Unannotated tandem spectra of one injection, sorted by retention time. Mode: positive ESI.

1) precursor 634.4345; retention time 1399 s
90.9768:167 158.9644:26 226.9512:371 294.9390:39 362.9258:88 430.9150:24 634.4325:999

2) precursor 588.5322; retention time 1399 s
554.3701:276 554.8725:195 588.5314:999

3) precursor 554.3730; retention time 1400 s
553.3637:53 553.8657:23 554.3704:999 554.8725:512

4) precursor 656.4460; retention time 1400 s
655.4379:636 655.9406:519 656.4444:999

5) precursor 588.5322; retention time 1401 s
554.3700:158 554.8726:118 555.3755:54 588.5320:999

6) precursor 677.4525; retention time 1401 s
675.9422:28 677.4509:999

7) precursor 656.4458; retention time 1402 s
655.4380:616 655.9396:529 656.4443:999

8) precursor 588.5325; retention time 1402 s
554.3708:88 554.8719:80 586.4518:136 588.5317:999

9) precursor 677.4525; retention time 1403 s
675.4368:30 677.4512:999

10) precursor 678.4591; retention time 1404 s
233.0758:29 678.4577:999

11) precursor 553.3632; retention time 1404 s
551.3530:123 553.3619:999

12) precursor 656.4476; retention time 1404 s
655.4382:936 655.4906:62 655.9393:673 656.4444:999 656.9470:561

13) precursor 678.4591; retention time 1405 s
233.0765:23 678.4581:999

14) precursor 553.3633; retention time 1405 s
551.3561:109 553.3629:999

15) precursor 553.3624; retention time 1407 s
550.8752:41 551.3548:96 553.3622:999

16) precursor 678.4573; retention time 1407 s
677.4517:631 677.9529:593 678.4584:999

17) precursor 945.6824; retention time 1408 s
226.9504:25 945.6832:999

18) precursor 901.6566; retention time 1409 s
899.6504:38 901.6568:999

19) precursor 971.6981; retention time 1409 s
971.6981:999

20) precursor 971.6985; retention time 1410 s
90.9764:11 971.6980:999

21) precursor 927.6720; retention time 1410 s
927.6721:999

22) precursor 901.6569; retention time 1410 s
226.9511:14 899.6160:15 899.6484:17 901.6559:999

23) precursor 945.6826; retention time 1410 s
401.9358:29 943.6461:153 945.6827:999

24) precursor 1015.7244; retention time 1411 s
1015.7245:999

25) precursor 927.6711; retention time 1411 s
927.6719:999

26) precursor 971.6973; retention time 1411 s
689.4433:12 971.6975:999

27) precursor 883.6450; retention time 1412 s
883.6447:999

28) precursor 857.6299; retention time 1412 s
857.6299:999

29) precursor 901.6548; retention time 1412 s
899.6199:180 901.6557:999

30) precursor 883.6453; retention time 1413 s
883.6462:999

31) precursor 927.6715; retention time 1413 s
645.4155:7 927.6722:999

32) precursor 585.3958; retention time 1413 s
584.3693:9 584.8728:8 585.3963:999

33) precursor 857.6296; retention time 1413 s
226.9510:19 855.5966:27 857.6311:999

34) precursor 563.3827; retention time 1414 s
226.9515:52 561.3944:20 563.3832:999

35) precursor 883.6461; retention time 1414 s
673.4120:5 883.6458:999

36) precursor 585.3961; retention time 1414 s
584.3685:5 585.3961:999

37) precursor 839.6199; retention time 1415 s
226.9518:7 362.9263:7 839.6196:999

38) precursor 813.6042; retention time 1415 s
813.6038:999

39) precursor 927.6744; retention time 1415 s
927.6714:999

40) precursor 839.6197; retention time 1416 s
226.9508:6 839.6194:999

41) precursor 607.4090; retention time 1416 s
226.9504:9 227.1992:8 265.9625:10 576.3788:7 607.4094:999

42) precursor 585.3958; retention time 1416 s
227.2005:6 585.3957:999

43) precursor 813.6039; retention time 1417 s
226.9508:25 607.4097:22 813.6036:999

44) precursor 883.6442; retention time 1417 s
883.6448:999

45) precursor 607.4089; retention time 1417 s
226.9513:5 227.2005:10 265.9626:12 309.2792:6 607.4088:999

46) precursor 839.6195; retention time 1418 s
839.6185:999

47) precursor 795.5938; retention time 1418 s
607.4113:9 795.5927:999

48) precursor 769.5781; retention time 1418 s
90.9760:22 226.9511:40 769.5762:999

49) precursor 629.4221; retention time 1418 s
227.1994:12 309.2774:9 594.3991:14 594.8982:10 629.4208:999

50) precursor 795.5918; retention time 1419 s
795.5922:999

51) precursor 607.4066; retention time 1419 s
227.2000:8 265.9617:7 309.2777:7 607.4083:999

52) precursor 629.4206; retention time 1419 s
227.2003:12 309.2781:10 629.4210:999

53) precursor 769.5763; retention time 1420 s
226.9496:22 769.5770:999

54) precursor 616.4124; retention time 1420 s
227.2000:25 616.4127:999

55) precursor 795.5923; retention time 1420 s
795.5934:999

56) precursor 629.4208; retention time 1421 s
227.2000:19 309.2781:7 629.4217:999

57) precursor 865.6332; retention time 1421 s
865.6341:999

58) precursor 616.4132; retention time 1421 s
227.2012:19 616.4135:999

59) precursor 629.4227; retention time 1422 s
227.2002:20 309.2786:13 629.4212:999

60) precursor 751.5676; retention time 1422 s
749.5093:23 751.5667:999

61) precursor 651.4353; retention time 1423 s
227.1995:16 309.2769:13 620.4177:12 651.4342:999

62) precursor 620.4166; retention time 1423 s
617.9160:17 620.4161:999

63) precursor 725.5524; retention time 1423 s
725.5520:999

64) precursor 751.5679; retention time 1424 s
749.5108:8 751.5672:999

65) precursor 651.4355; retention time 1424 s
227.2003:19 309.2782:13 651.4346:999

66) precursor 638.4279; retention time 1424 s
227.2005:19 558.3542:40 566.3516:26 566.8551:16 636.4275:19 638.4271:999

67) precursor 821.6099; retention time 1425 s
629.4202:43 821.6086:999

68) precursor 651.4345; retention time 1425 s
227.2004:24 271.1512:6 309.2773:13 571.3625:6 651.4355:999

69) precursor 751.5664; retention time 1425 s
651.4370:6 751.5670:999

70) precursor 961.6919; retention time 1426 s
961.6910:999

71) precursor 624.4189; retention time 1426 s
623.4603:22 624.4197:999

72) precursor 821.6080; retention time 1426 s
624.4177:47 624.9210:52 821.6089:999

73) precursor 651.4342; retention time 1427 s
227.1993:19 228.2034:6 309.2780:13 310.2800:7 571.3606:10 571.8629:6 579.3593:8 579.8635:6 651.4341:999

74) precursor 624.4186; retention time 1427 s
624.4192:999

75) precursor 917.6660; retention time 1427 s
917.6672:999

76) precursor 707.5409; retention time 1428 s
673.4481:95 673.9507:55 674.4503:20 674.9532:11 707.5410:999

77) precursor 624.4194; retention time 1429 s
624.4190:999

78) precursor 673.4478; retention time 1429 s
227.1991:18 265.9611:13 309.2794:9 593.3766:21 593.8734:12 601.3721:17 601.8754:27 642.4304:11 673.4474:999

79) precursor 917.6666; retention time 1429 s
917.6662:999

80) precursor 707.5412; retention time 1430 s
673.4473:101 673.9490:70 674.4504:32 674.9551:6 707.5412:999

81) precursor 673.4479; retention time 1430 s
227.2000:21 265.9624:8 309.2777:15 593.3738:16 593.8760:16 594.3756:7 601.3715:13 601.8760:8 602.3760:5 673.4477:999

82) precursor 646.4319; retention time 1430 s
646.4320:999

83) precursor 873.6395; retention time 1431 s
873.6398:999

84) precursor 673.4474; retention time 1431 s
227.2002:25 265.9618:10 309.2780:16 310.2813:6 593.3756:17 593.8741:9 601.3744:10 601.8724:5 673.4478:999

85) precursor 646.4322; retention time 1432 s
307.2631:7 646.4321:999

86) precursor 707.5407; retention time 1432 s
673.4486:214 673.9512:216 674.4527:86 674.9540:25 707.5420:999

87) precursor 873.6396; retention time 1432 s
873.6405:999

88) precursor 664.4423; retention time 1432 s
307.2622:40 661.9426:38 664.4427:999

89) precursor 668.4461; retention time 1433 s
227.2005:50 307.2608:14 309.2786:26 634.4313:11 665.9476:12 668.4445:999

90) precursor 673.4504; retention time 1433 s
227.1993:19 265.9617:18 309.2789:12 310.2804:7 593.3718:9 593.8774:11 601.3719:9 673.4476:999

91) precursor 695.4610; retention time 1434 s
227.2011:26 615.3851:75 615.8883:53 616.3906:26 623.3866:43 623.8878:55 695.4601:999

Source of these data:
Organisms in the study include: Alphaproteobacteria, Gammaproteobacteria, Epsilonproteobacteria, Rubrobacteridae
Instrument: maXis
Study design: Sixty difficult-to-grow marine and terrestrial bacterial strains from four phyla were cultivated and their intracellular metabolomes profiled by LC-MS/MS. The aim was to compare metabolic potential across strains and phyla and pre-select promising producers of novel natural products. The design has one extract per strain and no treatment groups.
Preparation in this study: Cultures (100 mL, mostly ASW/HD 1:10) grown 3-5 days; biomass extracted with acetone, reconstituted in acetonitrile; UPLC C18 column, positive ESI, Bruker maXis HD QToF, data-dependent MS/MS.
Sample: material: bacterial cells; method: C18 reversed phase, positive ESI, maXis QToF; extract: acetone extract of biomass
Project: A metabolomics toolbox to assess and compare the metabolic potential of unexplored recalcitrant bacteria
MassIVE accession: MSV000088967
